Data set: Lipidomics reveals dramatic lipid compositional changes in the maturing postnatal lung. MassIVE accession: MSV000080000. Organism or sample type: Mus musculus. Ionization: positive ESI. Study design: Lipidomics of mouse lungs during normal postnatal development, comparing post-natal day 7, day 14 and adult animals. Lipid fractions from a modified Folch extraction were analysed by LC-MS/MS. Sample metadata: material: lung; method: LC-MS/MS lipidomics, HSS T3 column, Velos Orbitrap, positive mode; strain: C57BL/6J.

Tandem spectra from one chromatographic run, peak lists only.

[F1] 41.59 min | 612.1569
[281.0607, 296]
[297.0543, 267]
[313.2377, 999]
[314.2978, 154]
[355.1471, 566]
[356.1341, 222]
[357.1118, 667]
[373.0158, 147]
[594.6074, 369]
[595.2445, 570]

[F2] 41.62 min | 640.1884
[184.0536, 171]
[281.0480, 999]
[297.0373, 943]
[299.0612, 427]
[355.0305, 268]
[373.0583, 246]
[594.4149, 235]
[595.1885, 545]
[621.5044, 217]
[622.3806, 714]

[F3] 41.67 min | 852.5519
[183.9938, 942]
[549.5299, 217]
[550.4848, 63]
[667.6240, 406]
[765.5303, 859]
[766.6284, 84]
[789.7340, 84]
[820.5197, 62]
[834.5448, 999]
[835.3231, 205]

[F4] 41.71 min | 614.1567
[281.0606, 213]
[283.1261, 123]
[297.1728, 171]
[298.0582, 97]
[299.0832, 276]
[356.1911, 105]
[357.0215, 273]
[595.9899, 369]
[596.8060, 576]
[597.4106, 999]

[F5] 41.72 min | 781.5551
[184.0388, 999]
[550.5825, 379]
[622.4840, 216]
[623.5496, 220]
[624.6234, 224]
[640.5361, 716]
[650.5179, 240]
[651.4933, 289]
[707.4702, 152]
[763.5284, 600]

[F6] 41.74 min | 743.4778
[184.0703, 69]
[194.9632, 926]
[487.3393, 51]
[507.3270, 31]
[549.5110, 795]
[571.5034, 999]
[589.5149, 113]
[669.4608, 41]
[687.5894, 28]
[725.5096, 74]

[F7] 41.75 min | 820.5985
[100.1116, 999]
[124.9993, 16]
[184.0722, 507]
[185.0763, 12]
[195.0017, 16]
[237.2209, 14]
[239.2346, 13]
[311.2559, 16]
[313.2725, 22]
[549.4847, 312]

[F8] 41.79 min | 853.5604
[184.1451, 519]
[231.1164, 182]
[232.1349, 111]
[623.6438, 904]
[624.5311, 999]
[637.6901, 214]
[669.6697, 508]
[714.6487, 111]
[738.6256, 101]
[836.7384, 572]

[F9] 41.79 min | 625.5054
[185.0504, 174]
[201.1105, 149]
[239.1597, 212]
[240.2200, 155]
[313.2078, 659]
[314.2307, 999]
[315.2199, 309]
[345.2716, 143]
[368.2796, 209]
[369.3219, 146]

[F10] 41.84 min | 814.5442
[183.9890, 999]
[185.0222, 70]
[597.5123, 218]
[624.4641, 63]
[625.4775, 116]
[629.5411, 260]
[642.4863, 39]
[795.9866, 110]
[796.6199, 251]
[797.4707, 159]

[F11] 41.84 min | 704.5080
[124.9992, 12]
[184.0722, 999]
[185.0757, 249]
[186.0763, 110]
[704.5082, 24]

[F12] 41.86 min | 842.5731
[183.9974, 24]
[313.2567, 24]
[387.2838, 15]
[623.5383, 131]
[624.6069, 293]
[625.5229, 999]
[626.2617, 48]
[761.5399, 17]
[797.5444, 35]
[824.5858, 15]

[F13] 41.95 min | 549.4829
[121.0940, 89]
[123.1323, 142]
[135.1386, 129]
[137.0584, 131]
[219.1444, 169]
[237.1942, 999]
[239.1977, 615]
[265.2313, 102]
[293.2046, 190]
[475.4950, 137]

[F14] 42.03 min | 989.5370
[349.1962, 39]
[394.3336, 68]
[622.4594, 52]
[623.6161, 999]
[801.8638, 68]
[817.8083, 212]
[836.7633, 45]
[901.4374, 49]
[971.6243, 342]
[972.7795, 58]

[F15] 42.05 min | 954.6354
[331.0516, 176]
[623.5872, 207]
[624.5037, 53]
[649.5865, 68]
[676.6161, 32]
[795.7181, 57]
[895.1985, 27]
[922.7106, 38]
[936.4924, 999]
[937.4736, 118]

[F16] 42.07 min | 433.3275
[85.0986, 247]
[99.1073, 96]
[127.0882, 446]
[141.1201, 556]
[148.9783, 130]
[275.1159, 999]
[275.8112, 50]
[289.1104, 908]
[293.1199, 131]
[307.2126, 139]

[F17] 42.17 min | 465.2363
[155.0417, 61]
[283.1953, 74]
[293.2827, 315]
[311.2074, 999]
[312.1552, 88]
[373.3795, 40]
[405.4152, 44]
[420.3844, 471]
[447.3406, 337]
[448.3028, 82]

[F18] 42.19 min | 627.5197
[201.0949, 384]
[239.2287, 364]
[313.2907, 615]
[314.2345, 857]
[315.2772, 474]
[339.3206, 407]
[340.3373, 999]
[341.2633, 692]
[369.2778, 351]
[370.1831, 615]

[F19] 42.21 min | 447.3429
[98.9836, 39]
[121.1002, 27]
[136.9987, 102]
[149.0224, 766]
[155.0094, 158]
[164.1056, 62]
[193.0244, 32]
[211.0334, 44]
[311.2538, 44]
[429.3897, 999]

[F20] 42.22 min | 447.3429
[85.0659, 201]
[99.0575, 78]
[141.0537, 524]
[166.9480, 102]
[289.0424, 538]
[307.1281, 999]
[311.2307, 104]
[428.4061, 53]
[429.3805, 622]
[430.9930, 86]

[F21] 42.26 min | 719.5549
[104.1066, 15]
[124.9992, 23]
[184.0723, 999]
[185.0758, 248]
[186.0765, 106]

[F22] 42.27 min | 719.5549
[184.0006, 999]
[184.9854, 325]
[186.0166, 146]
[701.5759, 294]

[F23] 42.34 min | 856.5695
[120.9655, 41]
[124.9990, 29]
[144.9580, 20]
[184.0722, 999]
[185.0758, 40]
[207.9971, 205]
[328.1197, 18]
[389.6817, 18]
[461.9267, 21]
[671.4979, 107]

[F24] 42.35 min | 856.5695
[184.0436, 74]
[621.5697, 121]
[623.6074, 366]
[625.5496, 85]
[639.4850, 702]
[671.5203, 999]
[758.6244, 71]
[769.5233, 206]
[793.5529, 216]
[838.6263, 151]

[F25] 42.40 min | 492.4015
[100.1116, 232]
[107.9063, 90]
[124.9991, 762]
[149.0222, 696]
[170.8390, 92]
[184.0720, 999]
[269.0930, 90]
[369.9885, 91]
[371.2071, 81]
[405.0888, 83]

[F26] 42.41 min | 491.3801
[92.1241, 170]
[96.8633, 177]
[100.1114, 211]
[124.9992, 641]
[163.0033, 167]
[184.0723, 999]
[293.8826, 169]
[363.0471, 155]
[462.7690, 171]

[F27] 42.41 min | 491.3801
[184.0876, 60]
[321.2652, 33]
[403.0367, 52]
[410.3547, 31]
[416.0730, 32]
[428.4003, 95]
[433.3599, 67]
[446.3453, 999]
[473.3886, 433]
[474.4835, 93]

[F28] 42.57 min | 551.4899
[219.2273, 385]
[220.1611, 516]
[237.2242, 654]
[238.1887, 999]
[239.1783, 722]
[240.1934, 436]
[241.1455, 281]
[313.2499, 333]
[314.2678, 513]
[315.3537, 246]

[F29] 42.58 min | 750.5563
[184.0387, 340]
[184.8200, 14]
[478.3429, 410]
[496.3538, 999]
[497.3820, 15]
[578.5029, 10]
[609.7112, 17]
[691.4922, 18]
[732.5336, 71]

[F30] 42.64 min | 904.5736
[313.3730, 124]
[599.5851, 999]
[603.6161, 114]
[643.7190, 102]
[644.6262, 187]
[645.4821, 158]
[719.5105, 96]
[779.6194, 99]
[886.7052, 374]
[887.6140, 215]

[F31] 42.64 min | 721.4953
[104.0943, 14]
[104.1070, 16]
[124.9986, 35]
[160.8651, 12]
[184.0721, 999]
[185.0755, 285]
[186.0762, 247]
[187.0800, 59]
[371.2358, 13]
[413.3842, 13]

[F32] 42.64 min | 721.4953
[183.9767, 999]
[184.9848, 271]
[186.0668, 338]
[187.1338, 74]
[468.3712, 133]
[469.2787, 164]
[496.3183, 78]
[497.3936, 171]
[549.6270, 118]
[703.5432, 405]

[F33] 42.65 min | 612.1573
[221.0845, 35]
[223.0622, 592]
[225.0413, 132]
[239.0934, 40]
[281.0495, 417]
[285.0082, 166]
[297.0803, 91]
[299.0600, 877]
[355.0678, 999]
[357.0660, 113]

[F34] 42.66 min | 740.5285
[184.0721, 999]
[331.9178, 19]
[359.6744, 17]
[523.4694, 90]
[556.4651, 99]
[557.4702, 704]
[652.7667, 19]
[680.4637, 53]
[681.4622, 801]
[740.5303, 135]

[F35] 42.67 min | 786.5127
[184.0623, 160]
[575.5156, 22]
[599.5386, 136]
[600.5585, 187]
[601.5447, 999]
[602.4005, 23]
[645.6135, 26]
[768.6849, 19]

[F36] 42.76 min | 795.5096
[184.0721, 536]
[262.0484, 138]
[269.2250, 200]
[293.2256, 227]
[311.2345, 609]
[313.2721, 999]
[367.2601, 736]
[385.2718, 253]
[433.2299, 330]
[623.4968, 388]

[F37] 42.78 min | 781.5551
[184.0379, 999]
[185.0226, 185]
[550.5639, 207]
[622.5531, 126]
[624.5677, 88]
[640.6061, 157]
[650.5098, 130]
[651.5027, 263]
[707.5222, 92]
[763.5403, 308]

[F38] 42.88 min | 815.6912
[184.0181, 999]
[185.0296, 26]
[519.2637, 26]
[600.5095, 51]
[630.5397, 102]
[755.4854, 13]
[756.5234, 31]
[757.4565, 14]
[797.6842, 263]
[798.6732, 41]

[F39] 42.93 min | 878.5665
[184.0067, 742]
[579.5372, 255]
[583.6226, 246]
[605.5142, 303]
[618.6025, 426]
[737.6769, 244]
[791.5133, 999]
[820.6370, 655]
[860.6134, 840]
[861.4554, 245]

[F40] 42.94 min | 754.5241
[184.0068, 999]
[184.9944, 305]
[186.0380, 112]
[396.3170, 36]
[498.3458, 16]
[537.4832, 324]
[613.5071, 184]
[695.4462, 88]
[696.5156, 16]
[736.4364, 39]

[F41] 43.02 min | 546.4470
[307.2581, 34]
[361.2963, 35]
[405.2930, 29]
[447.2679, 999]
[483.2657, 33]
[486.3059, 27]
[488.3902, 40]
[501.2936, 69]
[528.4247, 236]
[529.4519, 189]

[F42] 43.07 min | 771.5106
[184.0721, 999]
[185.0760, 119]
[195.0012, 46]
[269.2253, 108]
[287.2365, 110]
[313.2712, 196]
[343.2598, 68]
[361.2733, 30]
[599.4971, 30]
[738.2750, 33]

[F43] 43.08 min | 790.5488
[183.9811, 367]
[185.0043, 36]
[573.4985, 33]
[575.5765, 258]
[605.5779, 999]
[649.5359, 210]
[732.6647, 51]
[747.3728, 27]
[772.5707, 133]
[773.5425, 44]

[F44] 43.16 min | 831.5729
[184.0850, 999]
[447.2700, 205]
[600.0725, 402]
[600.8877, 245]
[601.6669, 222]
[646.6253, 615]
[744.5420, 328]
[757.5469, 340]
[772.6448, 237]
[813.5933, 972]

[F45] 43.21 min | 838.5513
[184.0550, 125]
[625.7896, 29]
[651.5388, 125]
[652.5044, 84]
[653.5683, 999]
[654.2883, 43]
[779.5851, 42]
[802.5895, 27]
[804.5234, 27]
[820.5452, 589]

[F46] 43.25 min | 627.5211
[203.2527, 37]
[204.2271, 24]
[269.2081, 50]
[270.2972, 60]
[271.2943, 27]
[339.2952, 456]
[340.2665, 999]
[341.2589, 688]
[342.2195, 33]
[344.3065, 19]

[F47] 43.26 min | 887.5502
[269.1774, 29]
[339.2656, 42]
[340.3335, 31]
[599.4902, 41]
[600.5184, 113]
[625.4443, 176]
[626.4875, 342]
[627.4919, 999]
[702.6764, 61]
[869.6251, 79]

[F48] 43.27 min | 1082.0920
[573.1120, 210]
[599.8818, 12]
[601.0996, 621]
[601.7725, 17]
[655.3088, 14]
[822.5029, 11]
[910.7067, 22]
[1063.7961, 79]
[1065.0499, 999]
[1065.7224, 24]

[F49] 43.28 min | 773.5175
[183.9749, 267]
[184.9584, 35]
[313.2657, 38]
[363.3777, 61]
[599.5549, 118]
[600.5734, 192]
[601.5100, 999]
[714.5845, 40]
[715.4165, 100]
[755.5138, 150]

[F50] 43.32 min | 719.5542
[183.9698, 999]
[184.9860, 306]
[185.9656, 119]
[459.4205, 10]
[701.5239, 267]

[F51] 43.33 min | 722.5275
[184.0134, 999]
[184.9834, 197]
[364.2839, 20]
[365.2881, 16]
[496.4142, 11]
[497.3919, 19]
[538.6255, 11]
[704.6449, 13]
[705.5232, 667]
[706.4138, 23]

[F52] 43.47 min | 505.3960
[221.1060, 117]
[231.2913, 120]
[249.1896, 363]
[281.1910, 139]
[325.4020, 149]
[418.9807, 209]
[445.3235, 151]
[471.3100, 139]
[487.5832, 999]
[488.4701, 271]

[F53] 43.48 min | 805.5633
[183.9679, 999]
[185.0736, 213]
[186.0919, 120]
[230.9856, 184]
[339.3071, 240]
[387.2910, 89]
[575.5546, 180]
[620.5902, 90]
[664.4611, 130]
[787.4222, 636]

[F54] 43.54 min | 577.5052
[239.2498, 519]
[240.1388, 534]
[246.1491, 318]
[263.1851, 525]
[264.1992, 999]
[265.2445, 491]
[319.2666, 622]
[320.2191, 916]
[321.2684, 695]
[503.4712, 519]

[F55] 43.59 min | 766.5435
[184.0686, 399]
[364.3895, 36]
[382.2608, 333]
[549.5022, 999]
[594.4623, 35]
[595.6594, 35]
[625.5801, 211]
[707.5656, 35]
[748.5546, 117]
[749.4628, 30]

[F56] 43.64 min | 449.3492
[85.0959, 174]
[99.0603, 135]
[141.0681, 382]
[142.0660, 328]
[289.1090, 141]
[290.1189, 296]
[291.0847, 343]
[308.1519, 277]
[309.1184, 294]
[313.2332, 999]

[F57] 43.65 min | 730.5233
[184.0043, 999]
[185.0009, 269]
[185.9836, 117]
[314.3271, 10]
[337.2538, 21]
[338.3113, 16]
[573.5032, 10]
[671.5421, 13]
[712.4703, 40]

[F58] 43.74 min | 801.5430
[184.0248, 170]
[203.1244, 58]
[219.1390, 999]
[497.4415, 37]
[629.5134, 213]
[630.4796, 55]
[728.3975, 105]
[782.7177, 27]
[783.7802, 174]
[784.5251, 341]

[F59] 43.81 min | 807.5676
[183.9921, 999]
[185.1207, 94]
[576.6202, 215]
[622.5916, 64]
[635.4028, 89]
[662.5500, 131]
[666.6484, 173]
[690.5660, 56]
[789.5533, 361]
[807.5792, 107]

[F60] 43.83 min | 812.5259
[183.9716, 74]
[392.1979, 18]
[421.2483, 30]
[625.5511, 125]
[626.5508, 173]
[627.5110, 999]
[628.3501, 21]
[640.4778, 23]
[671.5542, 81]
[794.5366, 45]

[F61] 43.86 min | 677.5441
[104.1066, 11]
[124.9993, 30]
[184.0723, 999]
[185.0758, 270]
[186.0766, 125]

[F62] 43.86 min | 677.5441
[184.0128, 999]
[184.9942, 335]
[186.0317, 152]
[659.5909, 151]

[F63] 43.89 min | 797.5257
[171.1162, 44]
[184.0721, 999]
[185.0760, 106]
[295.2396, 67]
[313.2536, 207]
[313.2723, 262]
[369.2765, 456]
[387.2859, 80]
[575.4839, 46]
[625.5152, 208]

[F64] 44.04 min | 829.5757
[124.9994, 58]
[184.0722, 999]
[185.0762, 140]
[198.9436, 34]
[203.1420, 35]
[219.1728, 610]
[260.8904, 40]
[465.4003, 34]
[488.4521, 35]
[761.0416, 35]

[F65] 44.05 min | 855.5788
[98.9837, 11]
[104.1066, 11]
[124.9991, 47]
[184.0722, 999]
[185.0757, 250]
[186.0765, 159]
[187.0799, 16]

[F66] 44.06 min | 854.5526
[184.0285, 999]
[185.0383, 224]
[186.0154, 85]
[570.4661, 27]
[625.5739, 29]
[669.6508, 31]
[682.6805, 26]
[767.5623, 26]
[794.4010, 38]
[836.6755, 128]

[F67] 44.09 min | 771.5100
[184.0720, 598]
[195.0013, 999]
[196.0045, 167]
[197.0057, 141]
[269.2251, 83]
[287.2340, 109]
[313.2722, 271]
[343.2620, 90]
[577.5063, 158]
[599.4923, 75]

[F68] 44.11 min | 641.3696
[194.9257, 999]
[281.0691, 320]
[282.0478, 419]
[296.9366, 309]
[298.1063, 267]
[313.2694, 396]
[356.0871, 317]
[372.1332, 311]
[596.1995, 696]
[623.4276, 668]

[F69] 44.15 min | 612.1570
[184.0720, 61]
[221.0829, 70]
[223.0622, 644]
[225.0412, 168]
[281.0494, 413]
[285.0086, 130]
[297.0807, 95]
[299.0598, 759]
[355.0675, 999]
[357.0662, 149]

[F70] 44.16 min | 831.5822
[183.9551, 999]
[219.1625, 712]
[220.0683, 896]
[646.5689, 163]
[659.4929, 195]
[686.5861, 330]
[715.5879, 197]
[771.5375, 248]
[772.6783, 146]
[813.5281, 465]

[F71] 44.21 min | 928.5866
[623.5101, 122]
[625.5045, 180]
[667.6707, 262]
[668.6032, 349]
[734.7202, 999]
[869.5826, 179]
[910.0035, 229]
[910.8064, 505]
[911.6504, 256]
[928.5778, 178]

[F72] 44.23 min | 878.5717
[183.9878, 678]
[575.5347, 329]
[577.4355, 146]
[578.4252, 138]
[579.6770, 185]
[605.5288, 169]
[623.9290, 145]
[791.5016, 163]
[860.6023, 999]
[861.7139, 237]

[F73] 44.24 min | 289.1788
[107.0586, 209]
[163.1412, 473]
[165.8901, 128]
[171.0663, 149]
[213.0747, 136]
[215.2171, 271]
[232.1182, 114]
[245.2325, 148]
[248.1842, 124]
[271.2213, 999]

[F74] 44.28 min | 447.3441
[85.0947, 208]
[99.0783, 195]
[141.1021, 832]
[141.8669, 20]
[149.0042, 29]
[289.0912, 999]
[307.2253, 380]
[307.9142, 10]
[429.4074, 11]

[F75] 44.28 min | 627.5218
[171.0578, 306]
[240.1778, 336]
[313.2177, 639]
[314.2188, 999]
[315.2922, 465]
[340.2226, 651]
[341.2380, 540]
[369.3441, 326]
[370.3336, 691]
[371.3241, 376]

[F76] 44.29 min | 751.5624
[183.9908, 300]
[185.0858, 48]
[478.2950, 76]
[479.3026, 119]
[496.3167, 606]
[497.3265, 999]
[498.0670, 18]
[692.5748, 31]
[733.5383, 67]

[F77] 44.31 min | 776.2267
[184.0303, 506]
[371.0747, 90]
[429.0964, 85]
[445.1182, 68]
[503.0500, 141]
[504.3897, 475]
[522.3619, 999]
[635.5474, 65]
[741.1875, 248]
[758.5803, 130]

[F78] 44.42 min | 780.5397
[184.0399, 999]
[184.9702, 236]
[186.0976, 79]
[388.3795, 49]
[593.5349, 72]
[621.4355, 87]
[622.4080, 69]
[639.5818, 56]
[650.5281, 42]
[762.5664, 112]

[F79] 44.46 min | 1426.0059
[675.5336, 438]
[676.6545, 104]
[678.5022, 244]
[735.6849, 86]
[748.6246, 999]
[750.6094, 215]
[751.5474, 252]
[933.7052, 361]
[934.7245, 503]
[1394.1218, 87]

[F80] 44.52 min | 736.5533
[184.0262, 778]
[185.0393, 135]
[185.9794, 86]
[551.6347, 40]
[564.3835, 31]
[595.5148, 312]
[638.5521, 37]
[678.4816, 999]
[679.3512, 39]
[718.4407, 324]

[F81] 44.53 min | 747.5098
[184.0458, 594]
[337.1704, 91]
[362.2789, 265]
[363.1973, 348]
[434.2938, 94]
[496.2805, 121]
[497.3075, 158]
[575.5510, 999]
[718.2513, 87]
[729.5122, 444]

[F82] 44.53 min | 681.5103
[124.9992, 30]
[184.0722, 999]
[185.0757, 379]
[186.0763, 325]
[187.0800, 47]

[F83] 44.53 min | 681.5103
[184.0160, 999]
[184.9941, 507]
[186.0030, 406]
[187.0542, 46]
[470.3821, 15]

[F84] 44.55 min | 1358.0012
[678.5133, 692]
[679.5115, 999]
[680.4890, 599]
[692.4520, 101]
[693.6591, 171]
[694.6447, 69]
[861.9308, 45]
[862.5831, 48]
[863.6705, 51]
[1298.9852, 57]

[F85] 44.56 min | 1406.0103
[678.5486, 881]
[679.5087, 31]
[692.5430, 118]
[727.7732, 48]
[728.5691, 999]
[729.4839, 28]
[742.5523, 149]
[861.6118, 54]
[911.6414, 68]
[1347.0697, 50]

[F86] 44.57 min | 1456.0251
[678.4924, 737]
[679.4836, 28]
[692.6030, 108]
[728.6250, 49]
[778.4987, 999]
[779.1731, 39]
[792.5255, 135]
[861.5823, 23]
[961.5654, 46]
[1396.9230, 57]

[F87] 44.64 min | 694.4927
[184.0076, 999]
[197.9840, 69]
[199.0017, 36]
[468.2707, 153]
[509.5297, 40]
[510.4673, 42]
[511.5304, 135]
[634.4813, 107]
[635.4506, 506]
[676.6061, 44]

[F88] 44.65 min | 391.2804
[113.1017, 303]
[149.0097, 947]
[162.9973, 16]
[167.0161, 204]
[255.2969, 33]
[261.0325, 182]
[279.1335, 999]
[289.1294, 16]
[373.4491, 61]
[381.9537, 16]

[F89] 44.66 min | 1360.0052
[98.9837, 14]
[124.9990, 37]
[184.0723, 999]
[185.0759, 224]
[186.0764, 135]
[187.0797, 20]
[198.0882, 11]
[679.5102, 17]
[680.5070, 19]
[681.5128, 15]

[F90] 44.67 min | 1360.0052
[678.4807, 289]
[679.5361, 761]
[680.5254, 999]
[681.5068, 693]
[682.4876, 213]
[693.5316, 99]
[694.4995, 129]
[695.5020, 108]
[863.5763, 70]
[864.5476, 57]

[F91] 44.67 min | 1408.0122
[678.5082, 546]
[679.5261, 846]
[680.5194, 444]
[693.5339, 156]
[728.5372, 541]
[729.5344, 999]
[730.5206, 684]
[743.5092, 167]
[744.5145, 128]
[1348.9771, 98]

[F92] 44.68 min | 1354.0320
[675.5823, 586]
[676.5598, 647]
[678.5237, 860]
[679.5458, 769]
[690.5291, 38]
[692.5272, 79]
[693.4915, 117]
[861.5747, 788]
[862.5848, 999]
[1294.8445, 72]

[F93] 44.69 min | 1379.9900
[678.5098, 906]
[679.5126, 482]
[692.5916, 107]
[693.5358, 73]
[702.4868, 999]
[703.4849, 646]
[716.5428, 137]
[717.5956, 68]
[885.5918, 68]
[1321.9771, 69]

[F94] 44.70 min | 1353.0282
[657.5063, 18]
[675.5402, 668]
[676.4702, 16]
[678.4939, 761]
[689.5387, 37]
[692.5065, 83]
[781.6548, 16]
[802.5366, 16]
[858.6833, 16]
[861.5436, 999]

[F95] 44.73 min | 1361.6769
[124.9993, 42]
[184.0721, 999]
[185.0756, 334]
[186.0764, 260]
[187.0806, 45]
[575.4927, 17]
[681.5183, 22]
[794.4238, 17]
[1297.4449, 18]
[1353.1429, 19]

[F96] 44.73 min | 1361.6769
[678.4965, 157]
[679.4991, 529]
[680.4684, 999]
[681.5012, 952]
[682.5004, 594]
[683.4943, 178]
[694.6210, 151]
[695.5555, 170]
[696.5089, 63]
[864.6071, 70]

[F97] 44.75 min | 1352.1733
[355.2001, 81]
[429.0377, 109]
[674.5065, 275]
[675.5445, 999]
[678.6448, 825]
[680.0244, 63]
[859.7450, 170]
[861.7040, 879]
[884.6973, 66]
[1080.0729, 52]

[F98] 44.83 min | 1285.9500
[104.1065, 129]
[124.9991, 35]
[184.0721, 999]
[590.4506, 30]
[608.4615, 138]
[678.5020, 36]

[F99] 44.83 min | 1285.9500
[590.4648, 98]
[608.4447, 530]
[609.4581, 12]
[622.4882, 81]
[678.4795, 999]
[679.1943, 29]
[692.6018, 86]
[781.5901, 358]
[791.4863, 23]
[1226.8719, 22]

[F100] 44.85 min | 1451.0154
[678.6135, 788]
[679.5638, 465]
[692.5323, 125]
[772.6370, 769]
[773.5756, 999]
[786.3799, 137]
[955.9517, 118]
[1176.8690, 84]
[1199.1921, 84]
[1391.9772, 60]
